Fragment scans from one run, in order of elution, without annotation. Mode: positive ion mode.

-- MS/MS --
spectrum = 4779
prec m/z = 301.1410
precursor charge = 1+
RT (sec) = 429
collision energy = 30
ProductMz    I(rel)
-------------------------
301.141      999

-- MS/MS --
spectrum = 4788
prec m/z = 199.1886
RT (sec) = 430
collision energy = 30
ProductMz    I(rel)
-------------------------
199.189      999
100.076      11
82.945       9
80.948       21
74.096       20

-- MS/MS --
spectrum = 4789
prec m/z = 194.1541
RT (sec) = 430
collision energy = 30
ProductMz    I(rel)
-------------------------
194.154      999
135.044      44
98.060       15

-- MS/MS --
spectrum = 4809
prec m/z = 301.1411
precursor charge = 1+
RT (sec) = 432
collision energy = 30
ProductMz    I(rel)
-------------------------
301.141      999
245.079      6

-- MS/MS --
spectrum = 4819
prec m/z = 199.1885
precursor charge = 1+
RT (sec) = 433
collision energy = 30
ProductMz    I(rel)
-------------------------
199.189      999
100.076      8
80.948       9
74.097       26

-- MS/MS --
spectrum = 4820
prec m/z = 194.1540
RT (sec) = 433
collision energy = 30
ProductMz    I(rel)
-------------------------
194.154      999
135.044      42
104.070      8
98.060       13

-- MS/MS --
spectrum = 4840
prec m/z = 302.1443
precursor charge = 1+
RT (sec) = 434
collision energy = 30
ProductMz    I(rel)
-------------------------
302.144      999
218.972      12
75.533       11

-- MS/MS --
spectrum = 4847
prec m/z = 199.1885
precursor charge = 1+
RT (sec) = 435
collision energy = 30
ProductMz    I(rel)
-------------------------
199.189      999
100.075      9
80.948       9
74.096       22

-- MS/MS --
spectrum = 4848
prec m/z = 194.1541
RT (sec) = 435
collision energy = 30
ProductMz    I(rel)
-------------------------
194.154      999
135.044      46
104.071      9
98.060       13

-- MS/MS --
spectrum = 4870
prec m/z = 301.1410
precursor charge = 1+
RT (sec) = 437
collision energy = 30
ProductMz    I(rel)
-------------------------
301.141      999

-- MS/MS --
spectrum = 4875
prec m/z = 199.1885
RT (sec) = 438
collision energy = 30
ProductMz    I(rel)
-------------------------
199.189      999
100.076      8
82.945       11
80.948       22
74.096       20

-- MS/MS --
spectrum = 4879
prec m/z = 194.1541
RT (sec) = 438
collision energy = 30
ProductMz    I(rel)
-------------------------
194.154      999
135.044      41
104.070      9
98.060       11

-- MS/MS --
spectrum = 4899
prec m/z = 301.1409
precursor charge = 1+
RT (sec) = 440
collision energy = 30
ProductMz    I(rel)
-------------------------
301.141      999
245.076      5

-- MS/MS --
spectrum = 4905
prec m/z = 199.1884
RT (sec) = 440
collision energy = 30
ProductMz    I(rel)
-------------------------
199.189      999
100.076      9
82.945       15
80.948       22
74.096       21

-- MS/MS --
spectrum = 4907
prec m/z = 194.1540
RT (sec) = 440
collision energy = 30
ProductMz    I(rel)
-------------------------
194.154      999
135.044      36
104.071      8
98.060       16

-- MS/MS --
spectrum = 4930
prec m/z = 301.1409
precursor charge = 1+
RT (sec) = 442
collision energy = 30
ProductMz    I(rel)
-------------------------
301.141      999
218.968      7

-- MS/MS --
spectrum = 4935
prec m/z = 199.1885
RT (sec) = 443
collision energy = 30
ProductMz    I(rel)
-------------------------
199.189      999
100.076      7
82.945       8
80.948       20
74.096       24

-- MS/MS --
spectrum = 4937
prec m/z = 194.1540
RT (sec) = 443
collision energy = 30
ProductMz    I(rel)
-------------------------
194.154      999
135.044      35
98.060       16

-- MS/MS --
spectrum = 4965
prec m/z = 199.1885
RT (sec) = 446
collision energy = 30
ProductMz    I(rel)
-------------------------
199.189      999
100.076      8
82.945       7
80.948       21
74.096       19

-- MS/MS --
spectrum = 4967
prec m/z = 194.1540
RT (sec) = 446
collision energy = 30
ProductMz    I(rel)
-------------------------
194.154      999
135.044      42
104.071      9
98.060       15

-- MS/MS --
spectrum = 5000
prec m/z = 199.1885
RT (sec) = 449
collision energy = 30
ProductMz    I(rel)
-------------------------
199.189      999
100.076      11
82.945       8
80.948       15
74.096       22

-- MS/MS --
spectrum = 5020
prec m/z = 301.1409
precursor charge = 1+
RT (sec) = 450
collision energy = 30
ProductMz    I(rel)
-------------------------
301.141      999
106.065      5

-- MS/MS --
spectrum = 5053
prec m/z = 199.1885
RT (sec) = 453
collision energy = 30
ProductMz    I(rel)
-------------------------
199.189      999
100.076      8
82.945       17
80.948       32
74.096       20

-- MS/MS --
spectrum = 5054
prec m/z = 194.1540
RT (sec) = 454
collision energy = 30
ProductMz    I(rel)
-------------------------
194.154      999
135.044      37
104.071      7
98.060       13

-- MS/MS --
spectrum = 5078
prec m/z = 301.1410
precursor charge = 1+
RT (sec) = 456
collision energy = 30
ProductMz    I(rel)
-------------------------
301.141      999

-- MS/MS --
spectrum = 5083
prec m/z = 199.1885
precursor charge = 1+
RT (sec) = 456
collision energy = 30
ProductMz    I(rel)
-------------------------
199.189      999
83.085       8
82.945       17
80.948       35
74.096       24

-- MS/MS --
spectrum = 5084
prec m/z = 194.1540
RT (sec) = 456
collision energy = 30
ProductMz    I(rel)
-------------------------
194.154      999
138.091      8
135.044      39
104.070      8
98.060       14

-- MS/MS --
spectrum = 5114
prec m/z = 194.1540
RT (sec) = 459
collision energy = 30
ProductMz    I(rel)
-------------------------
194.154      999
135.044      39
98.060       14

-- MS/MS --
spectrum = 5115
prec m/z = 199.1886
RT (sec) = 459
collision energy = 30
ProductMz    I(rel)
-------------------------
199.189      999
100.076      10
82.945       15
80.948       33
74.096       17

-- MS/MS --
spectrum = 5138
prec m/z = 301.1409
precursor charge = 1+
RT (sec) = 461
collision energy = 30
ProductMz    I(rel)
-------------------------
301.141      999
90.048       6

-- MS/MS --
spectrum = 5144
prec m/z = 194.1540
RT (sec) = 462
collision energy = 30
ProductMz    I(rel)
-------------------------
194.154      999
135.044      36
104.071      8
98.060       14

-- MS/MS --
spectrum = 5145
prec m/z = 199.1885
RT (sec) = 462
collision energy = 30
ProductMz    I(rel)
-------------------------
199.189      999
100.076      10
82.945       19
80.948       37
74.096       21

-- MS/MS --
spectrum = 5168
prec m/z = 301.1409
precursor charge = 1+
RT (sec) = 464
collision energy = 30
ProductMz    I(rel)
-------------------------
301.141      999

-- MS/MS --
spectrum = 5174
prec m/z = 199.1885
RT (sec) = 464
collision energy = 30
ProductMz    I(rel)
-------------------------
199.188      999
100.075      8
82.945       17
80.948       28
74.096       20

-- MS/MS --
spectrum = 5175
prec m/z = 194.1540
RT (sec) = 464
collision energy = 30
ProductMz    I(rel)
-------------------------
194.154      999
135.044      39
98.060       15

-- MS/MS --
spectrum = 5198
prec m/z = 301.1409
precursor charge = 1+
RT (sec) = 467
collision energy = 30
ProductMz    I(rel)
-------------------------
301.141      999

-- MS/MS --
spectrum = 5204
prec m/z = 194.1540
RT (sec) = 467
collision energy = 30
ProductMz    I(rel)
-------------------------
194.154      999
135.044      34
104.070      6
98.060       17

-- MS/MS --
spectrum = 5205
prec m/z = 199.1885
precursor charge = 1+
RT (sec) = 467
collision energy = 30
ProductMz    I(rel)
-------------------------
199.189      999
100.076      8
82.945       16
80.948       31
74.096       20

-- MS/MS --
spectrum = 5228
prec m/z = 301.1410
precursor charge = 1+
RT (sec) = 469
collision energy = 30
ProductMz    I(rel)
-------------------------
301.141      999

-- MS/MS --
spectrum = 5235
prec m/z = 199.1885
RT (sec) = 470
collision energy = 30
ProductMz    I(rel)
-------------------------
199.189      999
100.076      6
82.945       20
80.948       36
74.096       18

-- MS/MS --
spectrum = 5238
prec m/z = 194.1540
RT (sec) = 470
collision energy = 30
ProductMz    I(rel)
-------------------------
194.154      999
135.044      42
104.071      10
98.060       12

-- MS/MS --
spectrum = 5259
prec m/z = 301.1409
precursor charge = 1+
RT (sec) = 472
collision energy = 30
ProductMz    I(rel)
-------------------------
301.141      999

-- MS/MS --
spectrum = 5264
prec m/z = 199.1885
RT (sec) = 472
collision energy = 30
ProductMz    I(rel)
-------------------------
199.189      999
100.076      9
82.945       17
80.948       29
74.096       22

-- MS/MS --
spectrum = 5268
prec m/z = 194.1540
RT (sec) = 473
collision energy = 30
ProductMz    I(rel)
-------------------------
194.154      999
135.044      37
104.070      8
98.060       18

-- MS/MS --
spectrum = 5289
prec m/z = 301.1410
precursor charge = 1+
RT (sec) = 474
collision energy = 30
ProductMz    I(rel)
-------------------------
301.141      999

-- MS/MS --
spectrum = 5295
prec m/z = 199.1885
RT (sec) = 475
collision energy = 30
ProductMz    I(rel)
-------------------------
199.189      999
100.075      9
82.945       19
80.948       35
74.096       19

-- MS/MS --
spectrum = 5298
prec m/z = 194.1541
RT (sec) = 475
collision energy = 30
ProductMz    I(rel)
-------------------------
194.154      999
135.044      40
104.070      9
98.060       13

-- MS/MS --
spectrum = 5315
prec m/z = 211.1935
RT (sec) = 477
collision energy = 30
ProductMz    I(rel)
-------------------------
88.112       999
80.948       67

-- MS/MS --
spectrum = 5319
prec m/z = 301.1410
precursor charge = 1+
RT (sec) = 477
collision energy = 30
ProductMz    I(rel)
-------------------------
301.141      999
274.249      5

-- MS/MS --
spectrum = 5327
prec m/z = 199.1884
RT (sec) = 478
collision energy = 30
ProductMz    I(rel)
-------------------------
199.189      999
100.076      7
82.945       18
80.948       32
74.096       19

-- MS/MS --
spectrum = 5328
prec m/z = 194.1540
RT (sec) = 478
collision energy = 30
ProductMz    I(rel)
-------------------------
194.154      999
135.044      36
98.060       15

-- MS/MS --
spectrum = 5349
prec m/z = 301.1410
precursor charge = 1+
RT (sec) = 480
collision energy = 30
ProductMz    I(rel)
-------------------------
301.141      999

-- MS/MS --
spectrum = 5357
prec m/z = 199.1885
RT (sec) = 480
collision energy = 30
ProductMz    I(rel)
-------------------------
199.189      999
100.076      8
82.945       18
80.948       37
74.096       22

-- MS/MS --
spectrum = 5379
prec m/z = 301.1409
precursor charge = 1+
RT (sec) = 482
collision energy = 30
ProductMz    I(rel)
-------------------------
301.141      999

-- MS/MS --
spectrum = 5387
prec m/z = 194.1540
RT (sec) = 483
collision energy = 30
ProductMz    I(rel)
-------------------------
194.154      999
135.044      38
98.060       14

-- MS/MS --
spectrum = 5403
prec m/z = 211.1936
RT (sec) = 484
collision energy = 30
ProductMz    I(rel)
-------------------------
88.112       999
80.948       55

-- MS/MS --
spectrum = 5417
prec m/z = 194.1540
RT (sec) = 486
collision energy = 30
ProductMz    I(rel)
-------------------------
194.154      999
135.044      40
104.070      8
98.060       15

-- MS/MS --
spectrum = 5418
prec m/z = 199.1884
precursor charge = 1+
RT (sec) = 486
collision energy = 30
ProductMz    I(rel)
-------------------------
199.189      999
100.075      9
82.945       16
80.948       34
74.097       21

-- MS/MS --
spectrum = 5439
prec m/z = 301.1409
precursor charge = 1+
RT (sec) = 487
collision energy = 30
ProductMz    I(rel)
-------------------------
301.141      999

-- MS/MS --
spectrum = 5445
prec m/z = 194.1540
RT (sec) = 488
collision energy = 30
ProductMz    I(rel)
-------------------------
194.154      999
135.044      32
98.060       10

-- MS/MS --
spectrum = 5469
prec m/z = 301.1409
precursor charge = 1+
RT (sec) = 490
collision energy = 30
ProductMz    I(rel)
-------------------------
301.141      999
133.037      5

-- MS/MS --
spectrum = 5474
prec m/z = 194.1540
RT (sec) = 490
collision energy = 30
ProductMz    I(rel)
-------------------------
194.154      999
135.044      35
98.060       14
84.044       7

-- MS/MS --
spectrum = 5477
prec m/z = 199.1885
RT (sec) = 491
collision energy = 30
ProductMz    I(rel)
-------------------------
199.189      999
100.075      9
83.085       9
82.945       14
80.948       28
74.096       19

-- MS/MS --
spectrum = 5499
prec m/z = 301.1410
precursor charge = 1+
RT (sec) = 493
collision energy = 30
ProductMz    I(rel)
-------------------------
301.141      999
245.079      7

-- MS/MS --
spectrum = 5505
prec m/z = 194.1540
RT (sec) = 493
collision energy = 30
ProductMz    I(rel)
-------------------------
194.154      999
135.044      36
98.060       17

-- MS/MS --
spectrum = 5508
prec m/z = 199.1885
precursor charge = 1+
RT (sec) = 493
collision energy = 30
ProductMz    I(rel)
-------------------------
199.189      999
100.075      8
82.945       18
80.948       39
74.096       20

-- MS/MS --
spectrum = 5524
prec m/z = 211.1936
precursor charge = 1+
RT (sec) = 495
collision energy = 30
ProductMz    I(rel)
-------------------------
88.112       999
82.945       45
80.948       49

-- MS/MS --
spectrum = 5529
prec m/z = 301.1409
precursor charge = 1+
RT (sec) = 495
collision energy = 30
ProductMz    I(rel)
-------------------------
301.141      999

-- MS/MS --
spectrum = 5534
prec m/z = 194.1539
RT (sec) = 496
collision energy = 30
ProductMz    I(rel)
-------------------------
194.154      999
135.044      36
98.060       15
84.044       7

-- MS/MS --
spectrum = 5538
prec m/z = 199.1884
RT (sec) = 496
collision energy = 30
ProductMz    I(rel)
-------------------------
199.189      999
100.075      10
82.945       18
80.948       29
74.096       21

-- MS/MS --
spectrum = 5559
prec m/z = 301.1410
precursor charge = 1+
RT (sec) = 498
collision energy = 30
ProductMz    I(rel)
-------------------------
301.141      999

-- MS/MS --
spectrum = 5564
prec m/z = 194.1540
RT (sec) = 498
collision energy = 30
ProductMz    I(rel)
-------------------------
194.154      999
135.044      39
98.060       15
84.044       7

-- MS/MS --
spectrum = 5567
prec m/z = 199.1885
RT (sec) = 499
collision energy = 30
ProductMz    I(rel)
-------------------------
199.189      999
100.076      8
82.945       13
80.948       32
74.096       22

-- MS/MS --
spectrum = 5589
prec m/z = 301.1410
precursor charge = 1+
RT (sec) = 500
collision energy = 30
ProductMz    I(rel)
-------------------------
301.141      999
218.482      10

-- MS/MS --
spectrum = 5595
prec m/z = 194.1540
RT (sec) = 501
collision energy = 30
ProductMz    I(rel)
-------------------------
194.154      999
135.044      39
98.060       13

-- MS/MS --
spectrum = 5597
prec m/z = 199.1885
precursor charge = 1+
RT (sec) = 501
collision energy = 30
ProductMz    I(rel)
-------------------------
199.189      999
100.076      7
82.945       14
80.948       39
74.096       23

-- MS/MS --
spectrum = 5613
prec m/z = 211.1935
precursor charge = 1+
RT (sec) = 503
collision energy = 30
ProductMz    I(rel)
-------------------------
88.112       999
82.945       35
80.948       67

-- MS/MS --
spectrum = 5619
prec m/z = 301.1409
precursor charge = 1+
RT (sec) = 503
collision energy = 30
ProductMz    I(rel)
-------------------------
301.141      999
245.080      6

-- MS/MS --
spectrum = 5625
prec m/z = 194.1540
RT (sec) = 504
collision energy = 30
ProductMz    I(rel)
-------------------------
194.154      999
135.044      33
104.071      6
98.060       17

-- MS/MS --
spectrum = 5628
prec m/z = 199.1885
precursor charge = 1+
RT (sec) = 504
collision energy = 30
ProductMz    I(rel)
-------------------------
199.189      999
100.076      10
82.945       21
80.948       36
74.096       18

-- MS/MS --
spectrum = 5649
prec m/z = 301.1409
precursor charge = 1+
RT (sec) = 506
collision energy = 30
ProductMz    I(rel)
-------------------------
301.141      999

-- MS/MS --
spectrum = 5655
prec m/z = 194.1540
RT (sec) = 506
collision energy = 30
ProductMz    I(rel)
-------------------------
194.154      999
135.044      36
98.060       16

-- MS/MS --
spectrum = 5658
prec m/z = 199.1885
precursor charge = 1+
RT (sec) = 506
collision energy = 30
ProductMz    I(rel)
-------------------------
199.189      999
100.075      8
82.945       17
80.948       28
74.096       23

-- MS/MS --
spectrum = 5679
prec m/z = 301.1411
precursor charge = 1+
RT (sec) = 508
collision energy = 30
ProductMz    I(rel)
-------------------------
301.141      999

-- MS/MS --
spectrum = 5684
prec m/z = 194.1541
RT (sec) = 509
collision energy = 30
ProductMz    I(rel)
-------------------------
194.154      999
135.044      38
98.060       14

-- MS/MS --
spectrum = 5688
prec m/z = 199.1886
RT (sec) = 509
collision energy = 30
ProductMz    I(rel)
-------------------------
199.189      999
100.076      9
82.945       17
80.948       38
74.097       23

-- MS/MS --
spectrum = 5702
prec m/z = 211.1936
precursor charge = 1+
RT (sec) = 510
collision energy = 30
ProductMz    I(rel)
-------------------------
88.112       999
80.948       46

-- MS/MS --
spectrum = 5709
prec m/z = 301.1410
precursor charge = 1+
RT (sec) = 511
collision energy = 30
ProductMz    I(rel)
-------------------------
301.141      999
200.948      5

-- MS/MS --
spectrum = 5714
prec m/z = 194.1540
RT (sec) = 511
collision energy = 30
ProductMz    I(rel)
-------------------------
194.154      999
135.044      31
104.070      8
98.060       12

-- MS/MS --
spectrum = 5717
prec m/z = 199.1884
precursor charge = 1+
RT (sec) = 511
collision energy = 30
ProductMz    I(rel)
-------------------------
199.189      999
100.076      10
82.945       18
80.948       35
74.096       19

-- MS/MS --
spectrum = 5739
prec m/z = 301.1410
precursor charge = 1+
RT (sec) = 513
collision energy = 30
ProductMz    I(rel)
-------------------------
301.141      999
245.078      7

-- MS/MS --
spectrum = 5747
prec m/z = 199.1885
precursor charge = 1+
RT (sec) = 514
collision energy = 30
ProductMz    I(rel)
-------------------------
199.189      999
100.075      9
82.945       19
80.948       37
74.096       17

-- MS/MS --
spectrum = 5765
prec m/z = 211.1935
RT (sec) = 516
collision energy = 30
ProductMz    I(rel)
-------------------------
88.112       999
80.948       67

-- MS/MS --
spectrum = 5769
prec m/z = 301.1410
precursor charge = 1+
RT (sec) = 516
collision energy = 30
ProductMz    I(rel)
-------------------------
301.141      999

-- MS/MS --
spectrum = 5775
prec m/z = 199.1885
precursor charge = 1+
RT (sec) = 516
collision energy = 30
ProductMz    I(rel)
-------------------------
199.189      999
100.075      8
82.945       18
80.948       31
74.096       21

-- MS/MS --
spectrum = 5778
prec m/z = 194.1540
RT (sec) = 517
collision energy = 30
ProductMz    I(rel)
-------------------------
194.154      999
135.044      41
104.070      8
98.060       15

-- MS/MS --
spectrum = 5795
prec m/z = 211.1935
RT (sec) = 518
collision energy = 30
ProductMz    I(rel)
-------------------------
88.112       999
82.945       34
80.948       60

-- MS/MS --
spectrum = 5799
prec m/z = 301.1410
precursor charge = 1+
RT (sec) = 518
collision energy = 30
ProductMz    I(rel)
-------------------------
301.141      999

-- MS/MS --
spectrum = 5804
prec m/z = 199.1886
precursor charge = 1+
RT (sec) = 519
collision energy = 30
ProductMz    I(rel)
-------------------------
199.189      999
100.075      10
82.945       19
80.948       33
74.096       17

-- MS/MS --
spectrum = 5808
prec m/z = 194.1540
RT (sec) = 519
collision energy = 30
ProductMz    I(rel)
-------------------------
194.154      999
135.044      37
104.070      8
98.060       12

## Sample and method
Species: Homo sapiens
Acquired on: Thermo Q Exactive HF hybrid Orbitrap
Study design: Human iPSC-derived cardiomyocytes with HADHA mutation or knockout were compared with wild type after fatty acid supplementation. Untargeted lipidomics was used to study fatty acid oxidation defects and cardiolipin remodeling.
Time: 6 days
Treatment: fatty acid supplementation
Genotype: HADHA knockout
Mass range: lowmz
Method: reversed phase C18, positive mode
Material: iPSC-derived cardiomyocytes
Study: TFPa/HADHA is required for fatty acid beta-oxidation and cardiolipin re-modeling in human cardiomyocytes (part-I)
